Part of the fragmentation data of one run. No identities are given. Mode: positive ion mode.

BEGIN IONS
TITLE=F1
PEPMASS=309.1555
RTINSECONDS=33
104.1056 12
129.0255 18
142.0774 4
151.0401 15
152.0372 4
172.0730 4
173.0504 10
181.0492 100
182.0510 11
192.0997 5
201.0559 4
203.0354 6
207.0625 6
215.0332 7
216.0414 9
216.0750 4
220.0379 6
225.0756 85
226.0776 7
231.0286 5
231.0659 49
232.0672 12
242.0586 13
255.1117 4
259.0575 4
260.0674 20
261.0730 5
263.0681 5
274.0486 6
275.0913 100
276.0930 16
279.0591 7
END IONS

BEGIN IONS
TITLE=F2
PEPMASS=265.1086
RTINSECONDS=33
84.0808 9
98.0932 9
110.0680 10
112.0846 9
112.1113 43
113.0294 12
117.0341 9
120.0777 27
122.0724 23
123.0443 100
123.0759 14
133.0648 9
136.0628 38
137.0572 15
144.0443 8
144.9497 10
145.0250 24
150.0847 10
152.0552 9
159.0969 19
163.0412 10
165.0553 16
165.1046 8
166.0621 9
167.0852 12
177.0572 34
178.0668 9
191.0735 9
199.0946 9
202.1229 8
204.0853 9
207.1114 9
222.0819 10
222.1132 24
223.1119 13
263.1028 15
END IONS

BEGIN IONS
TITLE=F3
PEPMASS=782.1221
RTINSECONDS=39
144.0796 100
145.0832 12
161.1072 8
622.0289 21
END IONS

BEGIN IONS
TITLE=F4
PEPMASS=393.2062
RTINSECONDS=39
123.0405 4
136.0748 2
139.0375 4
144.0861 2
149.0213 6
153.0174 8
179.0292 3
181.0459 2
198.1182 3
199.1194 2
201.0699 2
206.9965 2
210.9549 2
221.0771 3
223.0603 22
224.0668 5
247.0548 3
266.1156 2
271.9362 2
275.0473 2
287.0562 3
309.1386 3
314.1233 3
327.1751 2
355.2065 2
373.9662 2
393.2102 100
END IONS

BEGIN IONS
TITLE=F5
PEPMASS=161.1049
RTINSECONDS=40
103.0534 8
115.0528 32
116.0571 8
117.0663 30
128.0572 5
142.0608 4
143.0722 71
144.0792 100
145.0818 22
155.0597 12
END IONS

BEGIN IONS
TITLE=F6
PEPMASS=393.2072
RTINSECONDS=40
99.0414 3
100.0738 3
137.0534 3
139.0376 5
144.0801 9
149.0142 4
153.0155 12
153.0546 3
165.0362 4
172.0647 4
180.0362 3
183.9947 3
195.1193 3
202.1149 3
203.0410 4
223.0579 32
224.0614 5
229.0451 4
231.1315 3
247.0549 7
247.9307 4
275.0554 3
287.0612 3
303.0470 3
313.2105 3
329.1728 3
347.1787 5
350.1744 3
393.2089 100
END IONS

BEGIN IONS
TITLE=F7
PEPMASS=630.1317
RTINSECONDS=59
85.0271 10
98.9730 6
129.0526 11
158.9928 4
185.0100 7
189.0122 6
200.9913 5
201.0102 4
203.0221 5
219.0164 8
233.0370 5
245.0316 6
303.0006 4
303.0489 100
304.0535 13
323.9996 5
324.0254 13
325.0328 15
331.1002 92
332.1013 5
340.9962 8
347.0629 8
359.0070 6
377.0121 19
395.0266 22
396.0412 4
397.0305 4
419.0341 9
477.1192 4
485.0331 12
486.0490 7
487.0895 6
503.0504 12
END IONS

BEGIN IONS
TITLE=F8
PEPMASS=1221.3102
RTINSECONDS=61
303.0493 100
304.0527 18
465.0951 9
611.1556 5
715.6678 4
END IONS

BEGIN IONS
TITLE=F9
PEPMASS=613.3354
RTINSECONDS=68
148.0688 3
152.0791 3
215.1477 3
303.0508 39
304.0510 3
333.1505 4
613.3414 100
END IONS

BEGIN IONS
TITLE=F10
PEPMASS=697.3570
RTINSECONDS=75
455.9768 4
540.0140 5
602.0226 5
697.3644 100
END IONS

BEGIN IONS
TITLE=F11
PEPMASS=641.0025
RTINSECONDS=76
226.0532 5
248.9162 5
331.9577 6
517.9969 8
520.0034 5
562.0123 6
582.0155 12
602.0220 100
603.0267 13
604.0427 8
637.9695 10
END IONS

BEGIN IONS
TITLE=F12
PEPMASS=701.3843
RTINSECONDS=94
181.0455 4
357.9923 4
404.0376 5
446.1025 3
477.9897 4
532.4380 4
602.0370 5
622.0296 9
623.0005 4
623.0486 5
644.0095 15
701.3940 100
END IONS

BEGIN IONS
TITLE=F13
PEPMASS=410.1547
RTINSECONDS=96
91.9622 3
148.0583 3
164.9646 3
195.0881 4
227.1151 3
254.0788 8
257.0117 3
257.0406 5
259.0835 9
260.0929 5
270.0745 4
272.0917 16
273.0949 11
274.1006 3
284.0957 5
285.0967 19
286.1026 10
287.1048 3
289.9445 3
339.2214 12
340.2202 4
357.2214 5
374.1384 6
392.0692 4
392.1481 36
393.1509 12
410.1599 100
END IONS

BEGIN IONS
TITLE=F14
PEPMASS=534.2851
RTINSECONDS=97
84.0830 7
95.0773 6
109.0313 7
112.0749 42
115.0370 10
124.1158 14
127.0434 6
131.0859 10
145.0476 14
149.0968 10
157.0974 16
161.1298 10
187.0691 6
205.0450 9
216.0605 7
255.2097 8
256.2176 6
282.9749 12
301.0923 6
318.0733 6
342.1417 7
412.3270 7
414.3387 66
415.3407 24
479.1437 9
526.7656 8
527.7009 8
527.7630 100
528.2694 51
528.7664 7
END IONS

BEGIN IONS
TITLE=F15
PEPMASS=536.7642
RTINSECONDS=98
84.0794 5
97.0269 12
98.0993 4
111.1203 4
112.0732 44
113.0768 9
115.0348 14
124.1133 10
133.0520 5
135.1175 7
140.1055 5
145.0437 7
241.0689 4
255.2099 7
259.0605 4
298.8768 5
313.0549 4
377.2721 4
414.3353 42
415.3364 11
447.2401 4
457.2013 7
479.1370 24
527.7006 5
527.7649 100
528.1862 9
528.2622 52
528.7597 15
529.2695 14
END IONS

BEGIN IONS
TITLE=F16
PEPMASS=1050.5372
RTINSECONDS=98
1030.5253 7
1032.4138 9
1032.5338 100
1033.5403 63
1034.5361 19
END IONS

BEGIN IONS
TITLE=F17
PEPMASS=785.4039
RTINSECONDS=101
123.0408 3
181.0557 4
331.0792 15
622.0261 4
785.4121 100
END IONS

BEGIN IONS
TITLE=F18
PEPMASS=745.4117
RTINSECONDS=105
225.0544 3
369.0438 3
465.0883 3
705.9883 4
745.4197 100
END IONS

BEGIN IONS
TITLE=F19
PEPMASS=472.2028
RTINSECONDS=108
107.0470 6
110.0630 8
145.0711 6
160.0856 5
163.0761 4
166.0921 6
178.0960 33
184.1038 6
185.0922 4
196.1070 100
197.1105 21
229.9818 4
276.9631 4
END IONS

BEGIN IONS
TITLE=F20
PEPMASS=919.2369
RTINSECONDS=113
167.0359 7
177.0545 52
245.0831 8
291.0863 20
303.0495 100
304.0510 16
309.0977 5
END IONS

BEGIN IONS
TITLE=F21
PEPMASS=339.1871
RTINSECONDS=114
126.0915 4
136.0745 95
137.0790 7
164.0695 100
165.0719 14
182.0799 13
END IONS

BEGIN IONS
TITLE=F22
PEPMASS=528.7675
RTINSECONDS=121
85.0271 6
97.0605 5
98.0968 6
107.0868 6
110.0683 5
114.0920 23
115.0370 7
123.0465 9
127.0395 10
133.0523 5
145.0508 22
145.1025 5
146.1022 6
147.1170 9
159.1167 8
161.1325 42
162.1349 12
175.1443 7
241.0749 5
255.2111 28
256.2101 8
273.2241 13
317.0884 5
329.0830 9
398.3384 5
416.3515 87
417.3643 13
418.3650 5
435.2838 6
457.2125 13
457.7074 5
462.7586 6
479.1418 8
520.7598 6
528.7734 100
END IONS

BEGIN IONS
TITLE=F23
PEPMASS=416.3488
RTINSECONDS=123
126.1248 24
127.0181 21
142.0425 17
150.0901 26
161.1298 100
164.0730 26
188.0716 42
194.0497 24
201.1615 26
215.1858 20
225.0392 20
227.2141 17
236.0482 17
236.1073 38
255.2128 86
256.0527 17
256.2157 31
273.1034 18
273.1572 19
273.2241 80
274.2276 49
287.0666 16
289.0681 16
295.0564 17
300.1344 18
339.2194 17
354.6842 19
398.3172 25
398.3518 38
414.2223 21
414.3380 34
END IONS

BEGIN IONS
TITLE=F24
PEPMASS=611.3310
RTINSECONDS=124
89.0607 6
110.0735 8
111.0446 10
124.0710 7
126.0548 5
133.0887 10
142.0854 7
177.1130 7
180.1043 8
185.0758 5
193.0447 5
254.1581 5
293.1286 5
296.1017 5
343.1642 9
344.1742 14
345.0906 5
345.1816 96
346.1878 22
349.1853 5
393.2126 5
394.2139 7
437.2476 10
466.2313 7
468.2475 6
470.2703 100
471.2668 26
472.2758 5
481.2617 9
486.2669 69
487.2644 23
565.2830 5
593.3285 5
608.3058 6
608.8257 9
609.3284 16
END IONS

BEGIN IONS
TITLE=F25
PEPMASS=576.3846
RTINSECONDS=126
97.0282 10
101.0283 4
117.0677 6
120.0315 6
124.1167 4
135.1187 7
140.1075 6
142.1244 9
145.0469 5
145.1019 8
147.1188 4
148.1190 4
159.1146 8
160.0610 4
161.1324 25
163.1093 8
166.1235 7
172.1088 5
173.1319 5
181.0579 6
182.1587 4
255.2129 100
256.2167 35
257.2129 5
273.2236 8
283.1152 6
396.3254 10
414.3558 7
415.3550 5
422.1554 5
435.2786 18
436.2830 7
560.3864 8
573.3621 8
574.3801 5
END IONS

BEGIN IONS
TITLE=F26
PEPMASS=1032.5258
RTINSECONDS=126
115.0382 31
133.0497 27
145.0485 52
163.0599 28
185.1675 26
255.2143 100
259.0837 38
273.2230 24
325.1216 25
355.2115 36
396.3292 47
397.3146 37
414.3417 99
415.3337 31
423.1323 36
623.0388 39
648.1863 25
675.2206 30
1030.5302 26
END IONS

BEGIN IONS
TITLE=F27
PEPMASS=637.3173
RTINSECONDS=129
343.1689 35
344.1765 100
345.1795 18
469.2620 18
470.2663 6
512.2461 13
END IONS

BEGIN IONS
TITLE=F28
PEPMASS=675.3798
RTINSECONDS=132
87.0461 28
109.0276 24
111.0441 44
133.0830 84
134.0873 25
155.0832 39
166.0852 24
173.1293 25
177.1145 42
217.1071 34
223.0567 26
233.0863 29
236.1282 100
239.1504 32
243.1297 24
261.1362 77
277.0985 43
285.1091 26
287.1514 45
305.1645 64
323.0914 30
325.1116 31
331.1797 28
349.1814 36
375.2099 27
388.1588 25
392.1993 25
393.2123 58
437.2450 66
459.2121 27
463.2619 30
481.2630 58
482.2630 42
525.3038 24
547.2767 27
591.2942 25
END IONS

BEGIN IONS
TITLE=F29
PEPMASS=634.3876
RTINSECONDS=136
131.0864 9
147.1179 5
149.0968 15
157.1017 9
163.1124 6
253.1983 51
254.2012 10
271.2085 18
272.2122 5
433.2622 13
545.3538 18
546.3553 6
556.3687 9
574.3793 100
575.3840 38
576.3859 8
616.3913 11
617.3923 4
END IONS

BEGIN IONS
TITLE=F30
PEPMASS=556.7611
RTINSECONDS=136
84.0823 12
97.0274 14
109.1021 17
115.0395 15
121.1013 11
131.0865 53
133.1008 17
145.0481 20
145.1042 11
147.1165 19
149.0970 78
157.1025 33
159.1171 10
163.1115 39
185.1310 12
253.1974 70
254.2037 14
271.2064 39
347.0963 10
412.3263 42
413.3311 14
433.2580 11
456.2040 68
456.7079 16
472.3473 23
479.1426 22
517.7556 13
518.2565 32
526.7625 100
527.2644 65
527.7659 39
545.3535 11
547.7729 13
END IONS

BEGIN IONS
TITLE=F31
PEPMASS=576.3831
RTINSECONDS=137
109.1013 7
114.0914 12
121.1015 5
124.1120 6
126.1281 10
127.0394 4
133.1014 8
143.0860 5
145.1023 6
147.1176 14
157.1022 28
159.1177 12
171.1177 6
197.1338 6
253.1974 100
254.2011 20
271.2086 21
272.2118 5
396.3298 6
433.2618 6
558.3851 89
559.3883 33
560.3925 6
END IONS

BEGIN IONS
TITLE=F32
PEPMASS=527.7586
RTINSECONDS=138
97.0284 12
109.1014 10
114.0910 7
115.0387 9
121.1023 7
124.1126 11
126.1279 15
127.0395 13
133.1008 8
145.0499 19
145.1028 9
147.1183 12
157.1024 33
159.1187 11
163.0609 7
211.1514 6
253.1979 46
254.2020 9
271.2054 8
329.0893 6
396.3306 10
414.3415 80
415.3450 24
446.7418 9
452.7415 7
456.2050 47
456.7040 19
457.2031 6
461.7479 19
462.2522 11
479.1420 18
518.7640 100
519.2647 73
519.7678 25
520.2665 7
END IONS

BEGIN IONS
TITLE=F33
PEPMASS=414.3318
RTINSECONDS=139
107.0873 11
109.1017 11
114.0906 13
121.1013 12
124.1126 15
126.1276 14
133.1001 11
135.1163 7
145.1034 9
147.1179 28
151.1117 10
157.1030 41
159.1176 16
161.1336 38
163.1137 7
171.1159 8
172.1219 5
173.1348 7
175.1140 14
175.1486 6
183.1163 6
185.1312 8
197.1348 8
198.1328 5
211.1513 10
213.1632 6
253.1982 100
254.1992 19
255.2135 24
271.2079 80
272.2119 17
273.2239 44
396.3282 97
397.3340 26
398.3449 37
399.3459 8
END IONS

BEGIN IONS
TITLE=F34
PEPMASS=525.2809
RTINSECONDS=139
97.0282 12
114.0921 9
115.0390 16
121.1006 12
124.1111 15
126.1284 14
127.0383 17
133.1012 12
145.0503 22
145.1026 6
147.1179 10
157.1025 26
158.1037 7
159.1167 13
163.0635 7
171.1177 6
180.1028 6
223.0636 6
229.0506 24
230.0564 6
253.1973 41
254.1999 11
271.2078 8
329.0901 7
396.3335 7
414.3407 100
415.3443 32
416.3548 11
456.2018 18
456.7035 10
457.2236 6
461.7492 11
479.1385 12
480.1490 6
518.7670 27
519.2654 18
END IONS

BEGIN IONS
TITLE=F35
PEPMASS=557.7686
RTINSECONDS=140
131.0863 6
145.0496 6
149.0968 15
161.1329 15
163.1120 8
255.2134 11
273.2240 5
414.3389 9
457.2108 61
457.7121 28
458.2144 10
474.3628 7
513.2570 6
518.7642 10
519.2597 12
519.7610 6
527.7691 100
528.2714 49
528.7709 20
529.2722 5
548.7744 4
END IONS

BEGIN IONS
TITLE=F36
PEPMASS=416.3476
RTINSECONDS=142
107.0850 5
114.0913 8
124.1122 8
126.1277 10
133.1013 5
135.1174 5
145.1018 6
147.1174 17
149.1331 4
159.1177 10
161.1334 100
162.1371 12
163.1129 6
173.1335 7
199.1495 4
215.1812 4
255.2131 74
256.2167 14
273.2240 96
274.2278 19
398.3456 87
399.3477 26
END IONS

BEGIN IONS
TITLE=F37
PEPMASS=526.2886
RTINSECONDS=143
85.0276 6
97.0282 12
107.0850 5
114.0906 7
115.0387 12
124.1123 7
126.1278 11
127.0392 14
133.0484 5
145.0501 23
145.1019 5
147.1167 10
159.1182 5
161.1330 38
162.1367 5
163.0610 7
255.2130 34
256.2146 5
273.2244 9
329.0876 5
358.1773 6
398.3435 8
416.3556 100
417.3590 29
418.3604 5
447.7509 7
453.7483 6
457.2101 75
457.7120 28
458.2117 7
462.7543 17
463.2558 5
479.1417 13
519.7712 93
520.2709 49
520.7702 16
END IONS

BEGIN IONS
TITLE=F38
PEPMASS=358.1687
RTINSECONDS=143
97.0282 17
98.9745 12
105.0689 9
109.1004 10
126.1277 12
127.0389 8
131.0848 10
145.1016 18
147.1177 25
158.9979 14
159.1179 16
161.0152 8
161.1338 53
162.1357 11
171.0002 12
173.1327 22
177.0102 23
182.0347 10
189.0093 17
191.0412 17
194.9980 8
201.0098 41
219.0200 59
231.0230 14
237.0310 100
243.0197 9
255.0406 16
255.2128 45
256.2160 9
261.0315 20
273.2245 15
274.2285 8
279.0409 35
291.0401 11
316.2652 16
345.0544 14
END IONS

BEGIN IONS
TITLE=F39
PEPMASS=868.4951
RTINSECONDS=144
866.4965 100
END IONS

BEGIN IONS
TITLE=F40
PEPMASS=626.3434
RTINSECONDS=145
133.0867 5
478.9975 4
541.0149 14
542.0164 6
559.0247 5
622.0362 5
623.0371 100
624.0394 36
END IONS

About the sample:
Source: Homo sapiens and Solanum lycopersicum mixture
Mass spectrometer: maXis
Extract: 70/30 methanol/water, SPE Oasis HLB
Material: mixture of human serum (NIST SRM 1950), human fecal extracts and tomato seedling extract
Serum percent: 20
Study: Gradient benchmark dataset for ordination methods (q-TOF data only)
